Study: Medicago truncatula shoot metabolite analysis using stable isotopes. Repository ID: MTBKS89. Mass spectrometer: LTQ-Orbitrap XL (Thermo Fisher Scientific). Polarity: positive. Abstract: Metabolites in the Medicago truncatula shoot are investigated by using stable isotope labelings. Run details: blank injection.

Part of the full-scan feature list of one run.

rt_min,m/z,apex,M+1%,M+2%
34.34,513.268,9.7e3,-,-
34.38,271.190,2.7e4,-,-
34.38,200.240,1.4e4,-,-
34.38,390.213,1.1e4,-,-
34.42,339.235,2.5e4,-,-
34.42,408.260,2.5e4,-,-
34.42,288.217,1.1e4,-,-
34.42,228.084,1.1e4,-,-
34.46,287.141,1.8e4,-,-
34.46,363.202,1.0e4,-,-
34.46,344.244,9.6e3,-,-
34.46,212.100,9.3e3,-,-
34.46,365.157,9.2e3,-,-
34.50,378.249,2.3e4,-,-
34.50,390.249,1.6e4,-,-
34.50,389.236,1.3e4,-,-
34.54,258.207,2.3e4,-,-
34.54,151.112,1.1e4,-,-
34.54,345.191,9.7e3,-,-
34.54,306.222,9.3e3,-,-
34.58,351.178,2.3e4,-,-
34.58,197.154,1.1e4,-,-
34.58,333.204,1.1e4,-,-
34.61,337.235,9.7e3,-,-
34.65,361.162,3.4e4,-,-
34.65,293.172,2.3e4,-,-
34.65,381.232,1.4e4,-,-
34.65,257.175,1.1e4,-,-
34.69,339.181,1.5e4,-,-
34.69,285.225,9.5e3,-,-
34.73,365.278,2.4e4,-,-
34.73,379.173,1.3e4,-,-
34.73,529.263,1.3e4,-,-
34.73,205.642,1.1e4,-,-
34.77,319.285,1.1e4,-,-
34.81,228.084,9.8e3,-,-
34.85,302.196,3.1e4,-,-
34.85,155.107,2.2e4,-,-
34.85,343.173,1.7e4,-,-
34.85,316.212,1.3e4,-,-
34.89,307.152,1.6e4,-,-
34.89,200.246,1.6e4,-,-
34.89,251.127,1.2e4,-,-
34.89,415.249,9.3e3,-,-
34.93,330.228,1.1e4,-,-
34.93,772.519,1.1e4,-,-
34.93,552.507,1.0e4,-,-
34.93,721.466,1.0e4,-,-
34.97,267.268,1.7e4,-,-
34.97,285.170,1.3e4,-,-
34.97,391.252,9.5e3,-,-
35.01,399.765,1.0e4,-,-
35.01,195.138,1.0e4,-,-
35.05,406.748,1.2e4,-,-
35.05,341.197,1.0e4,-,-
35.09,327.217,1.3e4,-,-
35.09,457.241,1.1e4,-,-
35.09,255.196,1.0e4,-,-
35.09,395.204,1.0e4,-,-
35.09,282.131,9.4e3,-,-
35.09,798.565,9.3e3,-,-
35.09,169.122,9.2e3,-,-
35.13,317.196,1.7e4,-,-
35.13,832.241,9.9e3,-,-
35.17,241.180,1.3e4,-,-
35.17,395.264,1.0e4,-,-
35.17,416.269,9.5e3,-,-
35.21,399.199,1.9e4,-,-
35.21,414.270,1.2e4,-,-
35.21,253.180,1.1e4,-,-
35.21,293.136,1.0e4,-,-
35.21,396.228,1.0e4,-,-
35.21,128.107,9.7e3,-,-
35.25,417.246,3.2e4,-,-
35.25,383.204,2.2e4,-,-
35.25,469.205,9.9e3,-,-
35.25,696.468,9.6e3,-,-
35.29,179.107,9.9e3,-,-
35.29,333.204,9.4e3,-,-
35.32,220.935,9.8e3,-,-
35.32,444.300,9.6e3,-,-
35.32,435.251,9.5e3,-,-
35.36,482.297,9.7e3,-,-
35.36,195.994,9.7e3,-,-
35.40,166.098,3.8e4,-,-
35.40,210.964,1.3e4,-,-
35.40,464.250,1.0e4,-,-
35.40,266.233,9.5e3,-,-
35.44,123.092,1.9e4,-,-
35.44,360.202,1.2e4,-,-
35.44,255.196,9.4e3,-,-
35.44,332.244,9.3e3,-,-
35.48,144.077,1.6e4,-,-
35.48,422.239,1.6e4,-,-
35.48,528.302,1.3e4,-,-
35.48,406.262,1.1e4,-,-
35.48,854.566,9.8e3,-,-
35.48,467.262,9.5e3,-,-
35.48,524.307,9.3e3,-,-
35.52,390.267,3.7e4,-,-
35.52,376.234,2.7e4,-,-
35.52,362.254,1.6e4,-,-
35.52,427.292,1.1e4,-,-
35.52,388.270,1.0e4,-,-
35.52,772.651,9.9e3,-,-
35.52,376.197,9.7e3,-,-
35.52,446.275,9.6e3,-,-
35.52,512.307,9.4e3,-,-
35.56,438.270,1.5e4,-,-
35.56,332.207,1.5e4,-,-
35.56,842.523,1.2e4,-,-
35.56,526.286,9.7e3,-,-
35.56,436.343,9.5e3,-,-
35.60,110.071,9.5e3,-,-
35.64,384.263,9.2e3,-,-
35.68,404.320,2.1e4,-,-
35.68,758.545,1.3e4,-,-
35.68,229.143,1.0e4,-,-
35.68,348.238,1.0e4,-,-
35.68,157.122,9.8e3,-,-
35.71,276.217,1.3e4,-,-
35.71,577.218,1.3e4,-,-
35.71,411.199,1.1e4,-,-
35.71,281.173,1.1e4,-,-
35.71,473.236,9.9e3,-,-
35.75,267.159,1.7e4,-,-
35.75,427.194,1.2e4,-,-
35.75,520.340,1.2e4,-,-
35.75,387.220,1.1e4,-,-
35.75,393.292,9.7e3,-,-
35.75,448.291,9.2e3,-,-
35.79,632.354,3.4e4,-,-
35.79,404.228,1.5e4,-,-
35.79,741.548,1.1e4,-,-
35.79,435.251,1.1e4,-,-
35.79,283.191,9.2e3,-,-
35.83,737.497,1.1e4,-,-
35.83,329.196,1.1e4,-,-
35.83,210.128,1.0e4,-,-
35.87,311.186,1.0e4,-,-
35.91,223.989,2.5e4,-,-
35.95,375.257,1.9e4,-,-
35.95,337.220,1.8e4,-,-
35.95,200.255,1.6e4,-,-
35.95,633.357,1.4e4,-,-
35.95,356.218,1.3e4,-,-
35.95,485.288,1.2e4,-,-
35.95,476.286,1.2e4,-,-
35.95,801.678,1.0e4,-,-
35.95,304.212,1.0e4,-,-
35.95,403.194,9.5e3,-,-
35.95,144.982,9.5e3,-,-
35.98,471.247,1.6e4,-,-
35.98,437.746,1.2e4,-,-
35.98,226.159,9.9e3,-,-
36.02,239.164,1.3e4,-,-
36.02,353.194,1.1e4,-,-
36.02,457.241,1.1e4,-,-
36.02,188.627,1.0e4,-,-
36.06,316.285,3.2e4,-,-
36.06,427.231,1.9e4,-,-
36.06,513.268,1.2e4,-,-
36.06,388.270,1.1e4,-,-
36.06,283.154,1.1e4,-,-
36.06,127.039,1.0e4,-,-
36.10,411.770,1.9e4,-,-
36.10,513.231,1.2e4,-,-
36.10,121.101,1.1e4,-,-
36.10,261.149,9.5e3,-,-
36.10,388.233,9.3e3,-,-
36.14,211.170,1.1e4,-,-
36.14,184.986,9.4e3,-,-
36.17,188.083,2.4e4,-,-
36.17,300.217,2.1e4,-,-
36.17,382.247,2.1e4,-,-
36.17,585.289,1.1e4,-,-
36.17,446.275,1.1e4,-,-
36.17,545.258,1.0e4,-,-
36.21,529.263,1.5e4,-,-
36.21,356.234,1.5e4,-,-
36.21,353.230,1.4e4,-,-
36.21,854.566,9.9e3,-,-
36.25,418.299,1.5e4,-,-
36.25,577.191,1.2e4,-,-
36.25,118.069,1.1e4,-,-
36.25,121.034,1.1e4,-,-
36.29,666.398,3.1e4,39,-
36.29,377.739,1.3e4,-,-
36.29,462.270,1.2e4,-,-
36.29,812.543,1.1e4,-,-
36.29,265.216,1.1e4,-,-
36.33,100.510,1.4e4,-,-
36.33,802.537,1.4e4,-,-
36.33,533.258,1.4e4,-,-
36.33,508.276,9.8e3,-,-
36.33,309.167,9.2e3,-,-
36.37,281.095,1.7e4,-,-
36.37,243.178,1.6e4,-,-
36.37,427.292,1.3e4,-,-
36.37,806.569,1.3e4,-,-
